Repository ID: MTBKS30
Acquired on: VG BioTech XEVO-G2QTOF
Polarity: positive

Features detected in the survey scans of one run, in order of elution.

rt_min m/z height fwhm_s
7.57 110.023 2.5e2 1
7.57 153.126 2.1e2 3
7.57 130.970 1.2e2 2
7.57 169.976 1.8e2 9
7.57 190.954 1.3e2 2
7.58 532.319 2.0e2 2
7.58 163.038 1.9e2 3
7.58 224.166 1.4e2 2
7.58 149.933 1.4e2 5
7.58 306.623 1.3e2 2
7.58 195.992 1.2e2 3
7.59 131.532 1.6e2 4
7.59 112.517 2.3e2 2
7.59 496.272 2.3e2 2
7.59 532.308 2.2e2 2
7.59 499.275 1.3e2 2
7.60 498.280 4.0e2 2
7.60 213.185 1.8e2 1
7.60 224.170 1.4e2 2
7.60 491.313 1.3e2 3
7.61 496.278 2.0e2 2
7.62 139.989 2.3e2 6
7.62 269.215 1.6e2 6
7.62 113.016 1.9e2 1
7.62 158.004 1.8e2 1
7.62 141.984 1.6e2 4
7.62 185.155 1.5e2 2
7.62 435.260 1.5e2 2
7.62 163.147 1.3e2 1
7.62 177.056 1.3e2 2
7.63 163.042 2.0e2 4
7.63 112.522 1.7e2 1
7.64 186.955 1.7e2 4
7.64 195.995 1.3e2 6
7.64 130.007 1.2e2 5
7.64 102.033 1.8e2 3
7.65 186.983 1.9e2 7
7.65 435.255 1.7e2 3
7.65 156.991 1.5e2 6
7.65 279.233 1.4e2 3
7.68 1003.326 1.9e2 2
7.68 281.245 1.7e2 3
7.68 185.151 1.5e2 5
7.69 130.965 1.8e2 8
7.69 130.051 1.7e2 1
7.69 112.520 1.6e2 3
7.69 172.170 3.7e2 2
7.69 113.017 2.0e2 1
7.69 269.211 2.0e2 3
7.70 213.186 1.8e2 1
7.70 511.205 3.5e2 1
7.70 251.200 2.2e2 6
7.70 295.227 1.3e2 1
7.71 199.169 1.8e2 3
7.71 142.120 1.3e2 2
7.71 188.957 2.5e2 2
7.71 1003.307 1.8e2 1
7.72 141.981 1.6e2 4
7.72 182.958 1.4e2 1
7.72 109.102 1.2e2 6
7.72 169.978 1.7e2 4
7.72 91.502 1.7e2 1
7.72 131.534 1.4e2 2
7.72 269.208 2.2e2 2
7.72 130.047 1.7e2 2
7.73 251.132 1.2e2 2
7.73 140.995 2.3e2 2
7.73 251.196 1.5e2 2
7.73 95.084 1.2e2 1
7.74 139.992 1.5e2 2
7.74 139.983 1.3e2 2
7.74 111.523 2.8e2 3
7.74 182.961 1.2e2 1
7.74 1003.557 1.2e2 2
7.74 281.248 2.2e2 1
7.74 113.018 1.9e2 2
7.74 199.174 1.9e2 3
7.74 190.962 1.4e2 3
7.74 169.088 1.3e2 1
7.75 102.034 1.8e2 1
7.75 186.985 1.8e2 1
7.75 186.957 1.8e2 2
7.75 130.052 1.5e2 1
7.75 190.957 1.5e2 2
7.75 213.189 1.3e2 3
7.75 295.230 2.3e2 2
7.75 148.062 2.2e2 2
7.76 153.127 1.7e2 1
7.76 141.987 1.2e2 3
7.76 469.251 1.5e2 2
7.77 433.238 2.3e2 4
7.77 112.518 2.0e2 10
7.78 139.988 3.7e2 5
7.78 199.169 1.8e2 1
7.78 224.161 1.5e2 2
7.78 111.520 2.8e2 8
7.78 267.174 1.7e2 2
7.79 169.980 1.8e2 3
7.80 163.041 2.1e2 4
7.80 269.216 2.0e2 3
7.80 223.986 2.0e2 5
7.80 158.983 1.2e2 2
7.80 181.158 1.5e2 1
7.80 251.001 1.2e2 1
7.81 186.979 2.2e2 3
7.81 171.149 2.1e2 3
7.82 169.976 2.1e2 7
7.82 140.996 1.6e2 3
7.82 147.930 1.6e2 8
7.82 113.020 1.5e2 3
7.82 128.949 1.4e2 10
7.82 186.954 1.4e2 4
7.85 90.505 3.2e2 4
7.85 281.243 2.7e2 7
7.85 163.036 2.2e2 4
7.85 178.993 1.2e2 3
7.86 110.018 2.6e2 3
7.86 141.984 1.7e2 1
7.86 131.532 1.4e2 7
7.86 269.200 1.4e2 3
7.86 142.121 1.4e2 3
7.86 199.165 1.3e2 5
7.87 111.524 1.9e2 4
7.87 253.215 1.4e2 2
7.87 185.153 1.4e2 2
7.87 137.131 1.2e2 2
7.87 427.325 1.7e2 1
7.87 188.957 1.5e2 6
7.87 182.984 1.3e2 7
7.88 269.217 1.3e2 1
7.88 130.050 1.5e2 2
7.89 251.200 2.6e2 9
7.89 158.002 2.3e2 2
7.90 149.928 1.8e2 2
7.90 223.991 1.7e2 3
7.90 190.955 2.3e2 1
7.90 90.508 2.5e2 1
7.91 141.985 1.2e2 1
7.91 140.991 1.6e2 5
7.92 213.186 2.0e2 8
7.92 223.982 1.7e2 4
7.92 130.964 1.2e2 2
7.92 110.020 2.5e2 2
7.92 156.990 2.5e2 1
7.92 113.016 2.3e2 3
7.92 178.992 1.2e2 1
7.93 163.150 1.7e2 2
7.93 90.505 2.9e2 9
7.94 268.178 1.7e2 4
7.94 181.159 1.3e2 3
7.94 296.121 3.0e2 3
7.94 417.239 1.4e2 2
7.95 286.192 2.3e2 3
7.95 125.097 2.3e2 4
7.95 275.625 1.6e2 3
7.96 941.539 2.3e2 3
7.96 125.095 1.8e2 4
7.96 435.249 1.6e2 3
7.96 941.574 1.6e2 2
7.96 149.930 1.5e2 7
7.96 942.559 1.5e2 3
7.96 275.608 1.3e2 3
7.96 509.208 1.6e2 5
7.97 281.243 1.6e2 2
7.97 123.079 1.5e2 6
7.98 275.603 1.6e2 4
7.99 158.002 1.3e2 3
8.01 224.167 1.4e2 6
8.02 111.523 2.9e2 8
8.02 142.121 1.4e2 3
8.03 223.994 1.4e2 6
8.03 141.980 1.2e2 10
8.03 281.249 2.8e2 5
8.03 279.236 1.4e2 3
8.03 148.060 1.3e2 9
8.03 112.518 2.8e2 2
8.03 113.017 1.8e2 5
8.03 199.168 1.3e2 4
8.04 213.183 2.0e2 1
8.04 171.147 1.4e2 5
8.04 195.994 1.4e2 1
8.05 281.244 3.8e2 1
8.05 163.039 1.9e2 1
8.05 147.931 1.9e2 4
8.05 195.992 1.5e2 1
8.05 128.952 1.6e2 2
8.06 141.983 1.8e2 4
8.06 182.962 1.6e2 3
8.07 267.176 1.5e2 2
8.07 184.083 2.0e2 3
8.08 90.507 3.3e2 2
8.08 163.038 2.0e2 2
8.08 169.975 1.5e2 4
8.08 297.236 1.5e2 1
8.09 156.991 2.4e2 3
8.09 129.124 1.8e2 1
8.09 111.116 1.6e2 4
8.10 239.207 1.5e2 1
8.10 224.160 1.6e2 3
8.10 223.983 1.3e2 1
